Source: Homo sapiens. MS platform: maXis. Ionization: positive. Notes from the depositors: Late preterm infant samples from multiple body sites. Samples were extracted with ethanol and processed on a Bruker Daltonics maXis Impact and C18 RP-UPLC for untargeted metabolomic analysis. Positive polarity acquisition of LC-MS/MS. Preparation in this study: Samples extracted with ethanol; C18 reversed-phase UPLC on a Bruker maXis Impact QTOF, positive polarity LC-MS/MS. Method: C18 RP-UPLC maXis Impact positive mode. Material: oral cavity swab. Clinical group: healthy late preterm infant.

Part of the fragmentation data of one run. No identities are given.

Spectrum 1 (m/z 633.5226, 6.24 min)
m_z = np.array([299.2535, 281.2432, 149.0576, 263.2336, 279.2277, 245.2223, 253.2485, 155.1410, 141.1253, 297.2383])
i = np.array([100.0, 69.9, 51.3, 38.6, 34.0, 21.3, 20.1, 17.6, 17.6, 17.5])

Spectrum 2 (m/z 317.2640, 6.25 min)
m_z = np.array([149.0576, 105.0326, 150.0610, 106.0353, 95.0845])
i = np.array([100.0, 36.8, 10.2, 2.8, 2.3])

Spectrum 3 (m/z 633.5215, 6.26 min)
m_z = np.array([149.0575, 299.2535, 281.2438, 337.0984, 279.2275, 227.1240, 263.2317, 282.2461, 155.1414, 253.2487])
i = np.array([100.0, 90.2, 70.1, 46.5, 40.5, 33.6, 32.7, 24.2, 20.3, 19.7])

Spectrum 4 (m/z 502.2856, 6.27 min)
m_z = np.array([149.0572, 163.0733, 105.0331, 361.2682, 441.3305, 125.0928, 261.1059, 334.0905, 423.3237, 164.0750])
i = np.array([100.0, 35.5, 25.2, 16.6, 11.9, 10.2, 10.1, 8.7, 8.3, 7.7])

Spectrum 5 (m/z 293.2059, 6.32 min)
m_z = np.array([293.2063, 215.0197, 105.0315, 197.0096, 178.9986, 151.1090, 247.0796, 192.9957, 95.0483, 174.9884])
i = np.array([100.0, 60.6, 32.0, 30.1, 19.9, 18.8, 17.3, 15.2, 13.9, 12.6])

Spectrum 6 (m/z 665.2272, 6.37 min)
m_z = np.array([351.1148, 337.0991, 352.1182, 338.1034, 353.1218])
i = np.array([100.0, 70.2, 21.6, 13.5, 3.3])

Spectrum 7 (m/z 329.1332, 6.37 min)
m_z = np.array([149.0574, 163.0727, 119.0476, 105.0326, 164.0768, 150.0615, 91.0537, 120.0509])
i = np.array([100.0, 63.4, 55.9, 26.0, 6.9, 4.6, 3.6, 3.6])

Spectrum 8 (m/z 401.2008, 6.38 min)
m_z = np.array([401.2023, 345.1389, 149.0560, 399.3002, 105.0334, 289.0748, 197.0101, 215.0161, 139.1104, 346.1392])
i = np.array([100.0, 26.5, 25.2, 15.3, 13.3, 7.2, 6.8, 6.0, 6.0, 4.9])

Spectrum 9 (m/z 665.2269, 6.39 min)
m_z = np.array([351.1147, 337.0993, 352.1176, 338.1027, 353.1192])
i = np.array([100.0, 70.7, 19.6, 15.1, 3.4])

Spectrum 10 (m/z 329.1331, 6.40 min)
m_z = np.array([149.0576, 163.0727, 119.0479, 105.0324, 150.0617, 164.0767, 120.0513, 91.0546])
i = np.array([100.0, 51.4, 35.3, 30.0, 5.4, 5.1, 3.4, 2.7])

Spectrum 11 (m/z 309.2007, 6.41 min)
m_z = np.array([193.1189, 194.1215, 123.0425, 179.1038, 81.0329, 151.0736, 95.0844])
i = np.array([100.0, 14.9, 13.6, 7.3, 2.6, 2.5, 2.1])

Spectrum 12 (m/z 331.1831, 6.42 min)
m_z = np.array([149.0572, 105.0321, 163.0730, 119.0470, 150.0602, 331.1825, 164.0759, 215.0192, 106.0360])
i = np.array([100.0, 30.5, 16.0, 13.2, 11.1, 5.5, 2.7, 2.3, 2.2])

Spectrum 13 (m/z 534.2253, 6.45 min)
m_z = np.array([149.0570, 150.0603, 193.0822, 105.0322, 351.1368, 113.0579, 347.1037])
i = np.array([100.0, 11.1, 8.7, 8.1, 3.2, 3.1, 2.1])

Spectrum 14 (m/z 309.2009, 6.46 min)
m_z = np.array([165.0879, 193.1187, 179.1038, 166.0913, 105.0326, 149.0573, 123.0415, 263.1949, 245.1857, 291.1924])
i = np.array([100.0, 25.9, 15.4, 13.4, 8.6, 7.5, 5.1, 4.7, 4.1, 4.0])

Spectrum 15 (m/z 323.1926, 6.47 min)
m_z = np.array([136.9975, 155.0073, 109.0032, 211.0693, 138.0009])
i = np.array([100.0, 12.5, 11.0, 3.4, 2.7])

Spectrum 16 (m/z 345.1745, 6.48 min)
m_z = np.array([345.1743, 105.0321, 163.0720, 289.1119, 233.0497, 106.0336, 215.0378, 164.0753, 290.1165, 149.0583])
i = np.array([100.0, 66.7, 62.6, 55.7, 18.6, 9.7, 9.1, 8.1, 3.8, 3.6])

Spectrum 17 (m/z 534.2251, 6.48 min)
m_z = np.array([149.0571, 150.0605, 105.0317, 193.0823, 113.0572, 351.1389])
i = np.array([100.0, 10.4, 9.8, 9.4, 3.7, 2.2])

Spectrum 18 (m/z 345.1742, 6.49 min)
m_z = np.array([105.0327, 163.0723, 345.1756, 289.1137, 233.0512, 164.0739, 106.0347, 215.0393, 290.1184, 147.1132])
i = np.array([100.0, 88.6, 84.0, 44.2, 13.2, 10.8, 6.4, 5.8, 5.0, 3.4])

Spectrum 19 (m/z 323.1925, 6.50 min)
m_z = np.array([136.9975, 155.0073, 109.0033, 211.0690, 138.0003])
i = np.array([100.0, 11.3, 10.4, 3.9, 2.3])

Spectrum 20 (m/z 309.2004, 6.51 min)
m_z = np.array([165.0891, 149.0571, 193.1195, 179.1030, 192.1327, 247.1990, 145.0968, 291.1863, 95.0865, 107.0838])
i = np.array([100.0, 22.6, 19.9, 19.3, 14.4, 11.9, 11.5, 10.7, 10.5, 10.5])

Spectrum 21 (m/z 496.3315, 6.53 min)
m_z = np.array([184.0696, 104.1053, 496.3310, 185.0725, 124.9966, 313.2660, 86.0972, 478.3199, 258.1054])
i = np.array([100.0, 24.5, 17.5, 7.2, 5.8, 5.5, 5.4, 3.8, 3.2])

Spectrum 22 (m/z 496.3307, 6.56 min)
m_z = np.array([184.0693, 104.1063, 496.3322, 124.9971, 133.0826, 478.3165, 89.0567, 313.2672, 258.1033, 261.1045])
i = np.array([100.0, 21.6, 16.1, 7.2, 7.0, 5.5, 5.2, 4.7, 4.6, 4.5])

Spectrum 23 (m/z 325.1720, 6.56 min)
m_z = np.array([156.9868, 138.9769, 98.9829, 136.9963, 110.9818, 215.0164, 155.0090, 105.0331, 197.0094, 107.0847])
i = np.array([100.0, 68.7, 43.8, 30.6, 25.5, 15.7, 10.9, 9.0, 7.0, 5.9])

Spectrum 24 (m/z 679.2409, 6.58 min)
m_z = np.array([337.0981, 365.1292, 338.1018, 366.1330, 335.2109, 337.2286, 339.1043, 335.1822])
i = np.array([100.0, 66.7, 19.8, 15.4, 2.6, 2.3, 2.2, 2.1])

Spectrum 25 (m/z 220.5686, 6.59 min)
m_z = np.array([215.0186, 105.0323, 197.0079, 178.9975, 150.9817, 95.0474, 77.0392, 160.9888, 168.9912, 216.0232])
i = np.array([100.0, 66.3, 61.9, 33.3, 25.2, 15.8, 12.6, 12.6, 9.0, 7.9])

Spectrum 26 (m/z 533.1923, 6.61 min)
m_z = np.array([503.1292, 105.0319, 362.1212, 163.0721, 504.1322, 215.0185, 521.1390, 363.1237, 399.1043, 164.0750])
i = np.array([100.0, 89.6, 82.1, 77.4, 31.5, 11.3, 10.3, 10.3, 9.7, 8.5])

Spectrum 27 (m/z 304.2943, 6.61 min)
m_z = np.array([212.2330, 91.0534, 304.2945, 213.2356, 92.0560])
i = np.array([100.0, 89.9, 75.9, 11.5, 6.8])

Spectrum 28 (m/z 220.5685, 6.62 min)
m_z = np.array([215.0186, 105.0323, 197.0089, 178.9982, 150.9814, 160.9862, 168.9916, 77.0395, 106.0365, 95.0483])
i = np.array([100.0, 81.0, 67.1, 46.7, 27.9, 17.0, 11.1, 10.7, 10.4, 10.3])

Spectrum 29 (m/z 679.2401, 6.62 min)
m_z = np.array([337.0983, 365.1296, 338.1015, 366.1322, 335.2130, 339.1038])
i = np.array([100.0, 60.2, 17.5, 14.0, 2.9, 2.4])

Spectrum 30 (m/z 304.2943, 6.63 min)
m_z = np.array([212.2333, 91.0535, 304.2942, 213.2357, 92.0569])
i = np.array([100.0, 97.1, 70.6, 11.9, 7.8])

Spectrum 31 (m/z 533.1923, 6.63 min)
m_z = np.array([503.1286, 105.0319, 362.1210, 163.0719, 504.1337, 399.1033, 215.0182, 521.1387, 363.1253, 106.0351])
i = np.array([100.0, 98.8, 83.0, 79.1, 30.7, 13.7, 12.8, 12.5, 9.9, 9.3])

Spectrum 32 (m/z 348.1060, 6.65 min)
m_z = np.array([105.0325, 215.0198, 149.0566, 197.0070, 178.9974, 106.0358, 163.0697, 160.9873, 345.1928, 282.2719])
i = np.array([100.0, 47.9, 23.7, 22.8, 18.1, 14.2, 12.7, 7.6, 7.3, 5.9])

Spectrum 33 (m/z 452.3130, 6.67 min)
m_z = np.array([155.0671, 163.1298, 145.1192, 157.0825, 317.1896, 217.1032, 89.0588, 111.0420, 173.0771, 255.1537])
i = np.array([100.0, 36.1, 27.6, 27.3, 21.6, 19.4, 17.3, 14.9, 12.9, 12.3])

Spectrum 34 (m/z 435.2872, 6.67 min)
m_z = np.array([155.0670, 157.0832, 111.0419, 163.1292, 89.0586, 173.0774, 145.1186, 217.1031, 317.1881, 266.2791])
i = np.array([100.0, 17.8, 17.2, 15.9, 14.7, 12.8, 11.1, 9.9, 9.5, 8.1])

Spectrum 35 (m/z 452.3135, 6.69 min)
m_z = np.array([155.0672, 163.1301, 145.1194, 157.0824, 89.0589, 317.1892, 173.0764, 217.1026, 111.0418, 255.1552])
i = np.array([100.0, 34.9, 27.1, 23.8, 22.8, 19.4, 16.8, 16.5, 12.9, 12.2])

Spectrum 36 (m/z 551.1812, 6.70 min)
m_z = np.array([149.0568, 150.0603, 105.0320, 193.0813])
i = np.array([100.0, 11.2, 10.4, 6.5])

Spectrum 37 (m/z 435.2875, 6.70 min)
m_z = np.array([155.0675, 157.0830, 163.1310, 89.0595, 111.0417, 145.1186, 173.0767, 317.1898, 105.0323, 266.2787])
i = np.array([100.0, 16.1, 15.0, 14.9, 13.1, 12.7, 11.2, 9.1, 8.0, 7.8])

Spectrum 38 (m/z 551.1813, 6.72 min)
m_z = np.array([149.0566, 105.0319, 150.0598, 193.0818])
i = np.array([100.0, 11.2, 9.5, 6.6])

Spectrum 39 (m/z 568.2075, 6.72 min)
m_z = np.array([149.0566, 150.0597, 193.0816, 105.0314, 233.0743, 163.0728])
i = np.array([100.0, 10.2, 9.6, 8.2, 2.7, 2.6])

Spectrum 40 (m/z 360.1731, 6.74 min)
m_z = np.array([163.0718, 105.0318, 215.0177, 164.0753, 197.0079, 106.0353, 178.9980])
i = np.array([100.0, 98.6, 10.1, 9.0, 7.4, 6.7, 3.7])

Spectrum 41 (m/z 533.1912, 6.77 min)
m_z = np.array([163.0719, 105.0318, 503.1283, 362.1206, 399.1035, 521.1384, 301.1030, 504.1318, 381.0934, 215.0179])
i = np.array([100.0, 88.4, 77.7, 71.2, 49.3, 27.1, 26.4, 24.8, 14.1, 13.3])

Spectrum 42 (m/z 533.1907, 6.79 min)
m_z = np.array([163.0719, 105.0318, 503.1282, 362.1204, 399.1033, 301.1029, 504.1317, 521.1381, 381.0933, 215.0177])
i = np.array([100.0, 93.7, 82.8, 70.8, 51.2, 28.4, 26.3, 24.0, 14.7, 12.6])

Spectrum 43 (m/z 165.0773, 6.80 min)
m_z = np.array([105.0331, 95.0479, 77.0385, 106.0362, 96.0512, 78.0418])
i = np.array([100.0, 29.0, 21.9, 13.4, 3.1, 2.1])

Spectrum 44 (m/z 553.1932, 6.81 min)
m_z = np.array([553.1934, 333.0869, 149.0564, 431.1592, 105.0320, 163.0720, 334.0900, 106.0493, 432.1645, 293.2042])
i = np.array([100.0, 24.9, 16.1, 14.6, 7.6, 7.4, 5.3, 3.3, 3.2, 1.6])

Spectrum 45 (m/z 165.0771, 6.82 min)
m_z = np.array([105.0332, 95.0477, 77.0386, 106.0361, 96.0514, 78.0417])
i = np.array([100.0, 34.1, 24.8, 15.6, 3.7, 2.5])

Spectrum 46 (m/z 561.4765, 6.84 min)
m_z = np.array([561.4768, 543.4655, 307.2567, 419.3782, 559.3712, 321.2710, 95.0838, 433.3949, 293.2409, 449.3514])
i = np.array([100.0, 11.8, 10.1, 7.9, 7.8, 7.4, 7.1, 7.0, 6.8, 6.4])

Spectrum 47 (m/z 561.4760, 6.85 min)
m_z = np.array([561.4766, 543.4651, 307.2546, 419.3801, 95.0839, 449.3529, 81.0694, 405.3646, 559.3674, 321.2706])
i = np.array([100.0, 12.5, 10.6, 9.0, 7.9, 7.9, 7.0, 7.0, 6.8, 6.6])

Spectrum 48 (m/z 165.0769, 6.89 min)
m_z = np.array([105.0331, 95.0476, 77.0381, 106.0358, 96.0513])
i = np.array([100.0, 40.7, 24.0, 13.9, 4.0])

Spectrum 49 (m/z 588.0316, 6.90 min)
m_z = np.array([133.0844, 89.0596, 121.0633, 247.2024, 177.1102, 102.0674, 407.2007, 124.0797, 451.2262, 291.2277])
i = np.array([100.0, 54.9, 45.2, 36.0, 35.2, 25.4, 23.6, 22.4, 22.1, 21.3])

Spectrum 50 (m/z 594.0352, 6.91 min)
m_z = np.array([133.0845, 89.0599, 247.2026, 177.1100, 121.0635, 451.2265, 407.1994, 291.2285, 144.0764, 102.0678])
i = np.array([100.0, 55.3, 51.4, 46.4, 38.3, 26.2, 24.6, 24.0, 22.8, 22.1])

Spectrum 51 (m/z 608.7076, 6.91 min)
m_z = np.array([605.4179, 133.0846, 606.4214, 89.0595, 177.1092, 247.2027, 121.0638, 451.2266, 166.0883, 144.0752])
i = np.array([100.0, 71.3, 59.4, 50.8, 41.8, 35.3, 28.0, 23.9, 21.1, 21.1])

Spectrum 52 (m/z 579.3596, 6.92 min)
m_z = np.array([133.0847, 89.0596, 177.1102, 121.0633, 247.2028, 451.2245, 407.2001, 102.0675, 165.0886, 124.0799])
i = np.array([100.0, 69.5, 58.0, 51.8, 49.0, 29.7, 27.0, 25.2, 24.8, 24.4])

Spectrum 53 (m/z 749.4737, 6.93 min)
m_z = np.array([133.0865, 89.0612, 746.4453, 247.2062, 177.1127, 291.2334, 746.9487, 121.0658, 747.4561, 124.0810])
i = np.array([100.0, 51.0, 47.4, 46.9, 43.6, 42.1, 41.9, 25.0, 22.5, 18.9])

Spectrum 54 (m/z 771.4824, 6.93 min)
m_z = np.array([133.0864, 768.4584, 247.2068, 177.1127, 768.9647, 89.0613, 291.2330, 769.4702, 144.0775, 121.0650])
i = np.array([100.0, 56.2, 55.9, 49.4, 49.4, 47.9, 47.3, 32.7, 25.5, 21.5])

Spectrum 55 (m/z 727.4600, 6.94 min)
m_z = np.array([133.0866, 724.4320, 89.0610, 247.2063, 724.9345, 177.1129, 291.2325, 121.0655, 725.4379, 124.0817])
i = np.array([100.0, 59.4, 51.7, 51.7, 49.3, 47.6, 46.5, 26.8, 25.0, 22.3])

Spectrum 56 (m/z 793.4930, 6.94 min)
m_z = np.array([793.4815, 133.0868, 790.9772, 790.4723, 177.1128, 247.2059, 291.2332, 89.0611, 791.4840, 166.0907])
i = np.array([100.0, 18.9, 12.2, 12.0, 10.2, 10.0, 10.0, 9.4, 7.2, 5.4])

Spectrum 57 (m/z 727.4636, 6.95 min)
m_z = np.array([133.0874, 724.4366, 247.2079, 724.9403, 89.0617, 177.1140, 291.2346, 725.4419, 121.0662, 124.0823])
i = np.array([100.0, 69.7, 62.0, 61.7, 59.8, 47.6, 43.3, 29.9, 28.6, 22.8])

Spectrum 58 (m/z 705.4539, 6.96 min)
m_z = np.array([133.0873, 702.4249, 702.9270, 365.1401, 247.2078, 89.0617, 177.1140, 291.2349, 121.0661, 703.4279])
i = np.array([100.0, 73.2, 58.9, 56.9, 55.0, 49.0, 44.2, 38.5, 29.4, 28.6])

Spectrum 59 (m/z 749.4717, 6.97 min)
m_z = np.array([133.0875, 746.4504, 746.9540, 247.2085, 89.0617, 177.1136, 291.2353, 747.4585, 144.0788, 166.0924])
i = np.array([100.0, 70.9, 70.8, 51.4, 50.1, 45.8, 45.4, 35.0, 26.3, 21.5])

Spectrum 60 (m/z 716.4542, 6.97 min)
m_z = np.array([133.0877, 247.2079, 177.1139, 291.2352, 89.0616, 451.2346, 407.2083, 144.0786, 166.0924, 495.2618])
i = np.array([100.0, 70.7, 65.2, 56.7, 56.5, 32.6, 31.2, 26.7, 25.7, 23.6])
